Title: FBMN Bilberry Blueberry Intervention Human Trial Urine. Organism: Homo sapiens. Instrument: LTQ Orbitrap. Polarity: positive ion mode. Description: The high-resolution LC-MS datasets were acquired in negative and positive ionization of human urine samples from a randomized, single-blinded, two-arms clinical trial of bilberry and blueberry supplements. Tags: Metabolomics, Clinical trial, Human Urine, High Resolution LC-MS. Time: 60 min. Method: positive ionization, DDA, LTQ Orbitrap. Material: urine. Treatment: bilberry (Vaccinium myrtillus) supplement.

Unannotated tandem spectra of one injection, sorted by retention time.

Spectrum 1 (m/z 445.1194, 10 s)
strong (>30%): 429.088
medium (5-30%): 190.928 127.843 190.859 191.016 190.974 190.899 190.960 343.276 191.777 199.803 127.863 191.098 191.051 341.016 353.253 359.029 190.991 191.067 190.836 143.056 191.124 262.816 191.177 127.893 127.923 262.797 262.847 143.038 170.963 173.093 315.661 307.684 127.872 127.907 135.160

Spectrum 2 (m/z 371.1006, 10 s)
strong (>30%): 355.069
medium (5-30%): 190.922 343.263 143.033 191.038 190.849 191.012 307.681 190.948 190.888 191.115 127.917 190.828 190.965 127.826 262.811 127.874 348.944 156.979 191.089 190.906 127.839 244.168 191.170 127.861 315.932 325.768 127.903 127.999 194.016
weak (<5%): 350.219 212.199 190.994

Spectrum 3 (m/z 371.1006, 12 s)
strong (>30%): 355.069
medium (5-30%): 191.772 190.950 191.123 262.814 191.045 343.267 143.037 190.872 199.809 191.063 190.913 307.687 127.832 127.893 127.933 127.881 348.935 190.892 156.985 191.033 127.863 279.697 127.844 127.924 191.002 268.916 182.929 354.753 353.221 315.840 315.899 315.757 211.087 104.082 127.873

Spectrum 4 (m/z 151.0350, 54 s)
strong (>30%): 112.006
medium (5-30%): 127.856 143.041 130.016 70.921 127.936 125.070 127.896 127.848 127.877 111.009 51.915 127.922 127.978 67.908 51.911
weak (<5%): 84.107

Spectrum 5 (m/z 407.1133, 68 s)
strong (>30%): 231.083
medium (5-30%): 127.885 262.813 190.960 127.853 190.923 191.020 190.993 343.266 191.038 143.027 191.081 190.905 191.156 127.842 191.114 199.802 353.188 127.949 191.056 191.192 146.816
weak (<5%): 191.236 348.914 316.047 127.896 228.777 315.710 291.776 146.844 127.991 154.915 339.141 283.782 118.026 127.873

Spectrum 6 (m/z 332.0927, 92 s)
strong (>30%): 314.080
medium (5-30%): 190.981 190.964 191.014 156.047 191.073 190.881 262.814 191.147
weak (<5%): 296.068 190.862 199.801 127.849 127.870 127.897 314.134 191.129 195.064 173.088 127.839 315.850 143.032

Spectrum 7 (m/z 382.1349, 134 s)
strong (>30%): 136.061
medium (5-30%): 143.028 190.828 191.027 190.846 191.010 191.113 262.815 343.270 127.873 206.079 191.158 307.670 190.965 127.841 190.871 190.987 190.923 156.974 127.935 191.233 127.889 191.077 170.970 191.193 263.203 190.904 315.719 127.977 265.253 301.269 131.089 278.234
weak (<5%): 163.830 159.100 282.246

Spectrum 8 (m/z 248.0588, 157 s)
strong (>30%): 162.022
medium (5-30%): 190.902 190.963 190.850 143.028 190.815 190.925 70.921 156.977 127.863 191.041 164.037 127.908 191.119 199.800 191.068 190.832

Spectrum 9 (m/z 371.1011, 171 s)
strong (>30%): 355.069
medium (5-30%): 190.928 190.824 190.905 343.260 262.809 143.029 191.014 190.963 191.090 127.908 190.808 191.072 127.833 191.035 127.867 199.800 348.924 191.105 190.854 190.786 315.794 190.996 156.973 143.039 127.859 187.772
weak (<5%): 230.242 127.951 341.219

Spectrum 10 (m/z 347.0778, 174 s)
strong (>30%): 329.071
medium (5-30%): 171.065 301.077 257.050
weak (<5%): 190.813 347.082 287.059 191.020 262.817 143.027 190.830 190.908 231.071 343.271 285.084

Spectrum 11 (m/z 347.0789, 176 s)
strong (>30%): 329.071
medium (5-30%): 171.065 301.077 127.829 190.939 190.972 190.960 127.843 257.050 343.270 262.819 190.894 127.944 191.114 191.149 190.922 191.014
weak (<5%): 190.996 191.051 143.032 347.081 191.091 287.061 156.978 127.886 127.912 307.672 127.857 173.068 285.080 239.109 315.959 211.083 300.282

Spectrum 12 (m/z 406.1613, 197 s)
strong (>30%): 230.128
medium (5-30%): 353.184 173.060 190.844 190.922 127.830
weak (<5%): 262.812 343.265 143.026 190.979 191.027 127.845 212.116 127.878 190.866 191.105 190.821 199.801

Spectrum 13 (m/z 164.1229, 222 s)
strong (>30%): 137.112 136.106
medium (5-30%): 134.090 146.090 122.027 145.084 133.083 143.031 122.090 127.826
weak (<5%): 146.027 147.095 70.921

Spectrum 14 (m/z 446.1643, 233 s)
strong (>30%): 235.096 270.076 430.089
medium (5-30%): 253.107 191.036 343.251 190.920 190.975 191.777 262.804 190.894 127.866 191.110 143.040 315.686 191.078 191.154 190.996 199.799 127.855 156.989 191.014 348.917 126.923 307.695 208.861 127.846 177.055 353.221 190.870 223.174 237.921 127.912 330.221 113.130 340.128

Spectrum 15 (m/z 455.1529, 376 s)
strong (>30%): 279.122 151.075
medium (5-30%): 353.206 191.017
weak (<5%): 190.998 127.933 191.075 191.133 343.272 191.210 191.219 199.803 127.837 127.881 127.912 173.072 262.819 127.890 315.852 190.981 191.044 128.000 191.096 191.113 348.894 143.035 341.682

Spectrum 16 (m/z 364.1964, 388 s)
strong (>30%): 347.169 328.199
medium (5-30%): 310.189 190.989 191.085 343.281 262.824 191.772 311.151 127.915 127.861 191.063 127.856 143.037 127.871 191.165 199.799 307.685 329.157 191.106 315.803 191.192 315.933 153.128 191.047 341.412 128.032 190.951 190.938 171.139 191.149 191.115 127.940 315.731 150.160 346.212

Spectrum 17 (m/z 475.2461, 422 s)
strong (>30%): 253.143 298.201
medium (5-30%): 467.241 314.232 191.769 191.120 143.034 191.078 191.199 343.279 191.001 127.869 127.977 467.181 127.911 164.038 127.827 191.061 127.839 346.203 190.963 190.984 307.680 127.922 191.029 169.121 191.156 190.945 262.827 127.879 315.771 315.959 315.818
weak (<5%): 168.195 127.895 127.848

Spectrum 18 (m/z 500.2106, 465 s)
strong (>30%): 307.154 271.205 289.215 147.044 467.241
medium (5-30%): 253.194 324.086 429.227 191.156 190.965 191.044 343.282 191.005 127.953 127.907 474.918 480.835 262.824 127.849 127.996 127.870 191.232 447.237 127.838 483.184 199.802 353.268 348.919 191.137 191.106 315.799 191.213 173.098 191.090 191.075 323.074

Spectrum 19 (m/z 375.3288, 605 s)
strong (>30%): 313.237
medium (5-30%): 211.205
weak (<5%): 143.033 190.971 127.880 127.848 191.025 191.082 191.160

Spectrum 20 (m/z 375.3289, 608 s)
strong (>30%): 313.237
medium (5-30%): 211.205
weak (<5%): 191.098 262.806 143.026 191.049 190.955 190.973 191.237 343.251 190.942 315.773 127.933 191.030 127.854 137.132 190.928

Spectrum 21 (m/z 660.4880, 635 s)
strong (>30%): 643.462
medium (5-30%): 467.198 480.794 190.910 191.101 572.059 190.949 262.800 343.250 191.029 572.137 353.224 191.178 191.012 190.982 474.920 190.896 191.073 191.047 315.693 173.094 618.696 315.889 199.806
weak (<5%): 397.244 170.973 348.916 619.021 314.073 351.180 448.411 273.243 191.132 311.907 309.205 603.413

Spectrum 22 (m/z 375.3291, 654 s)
strong (>30%): 313.236
medium (5-30%): 211.205 143.029 190.970 191.091 190.900 191.017 262.796 343.243 191.137 191.060 190.942 199.805 307.668 341.673 127.840 127.863 191.167 127.829 191.213 127.871 156.973 190.921 127.893 191.003 127.937 315.859 190.882 127.910 127.951
weak (<5%): 108.909 281.161 236.877 98.137 167.021

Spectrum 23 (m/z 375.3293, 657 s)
strong (>30%): 313.237 211.205
medium (5-30%): 191.005 191.035 127.943 191.154 127.893 191.232 191.133 262.808 127.873 127.855 127.864 143.033 343.261 190.987 353.193 156.979 127.910 127.998 341.669 128.029 348.909 283.877 307.679 190.960 191.071 127.956 315.871 315.763 341.774 190.967 358.121 337.356
weak (<5%): 211.775 295.123

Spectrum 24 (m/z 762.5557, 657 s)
strong (>30%): 745.530 467.209
medium (5-30%): 480.712 692.225 672.780 353.180 262.805 474.902 315.715 343.257 199.806 619.300 348.914 315.908 467.043 619.133 618.822 671.630 269.943 482.915
weak (<5%): 286.934 207.115 229.738

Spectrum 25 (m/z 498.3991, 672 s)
strong (>30%): 481.372
medium (5-30%): 467.227 143.030 190.895 191.055 262.816 190.939 343.269 127.891 190.966 191.135 190.999 127.826 348.894 127.838 190.915 199.803 190.870 191.162 156.975 341.697 307.673 191.214 191.102 127.869 191.089 315.660 353.195 353.207 191.180 383.823 315.850 428.102 127.853
weak (<5%): 195.765 127.947

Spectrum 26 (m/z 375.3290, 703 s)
strong (>30%): 313.237
medium (5-30%): 211.205 127.891 143.029 343.246 190.972 127.847 348.908 191.147 190.938 127.944 191.015 191.084 191.126 262.796 191.108 191.187 341.665 307.669 315.740 191.044 190.896 127.986 191.225 127.912 191.203 343.337 156.974 168.190 172.129 128.026 193.824 315.944 247.892 281.819 235.219

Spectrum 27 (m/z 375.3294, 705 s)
strong (>30%): 313.237
medium (5-30%): 190.978 211.206 143.029 190.943 343.249 191.091 127.852 127.948 191.153 262.801 191.029 127.894 191.167 199.806 127.825 127.905 191.050 127.917 353.191 191.116 127.990 190.902 307.666 156.977 190.922 128.034 315.905 191.212 315.708 288.221 316.073 213.837 245.162 127.885 191.132
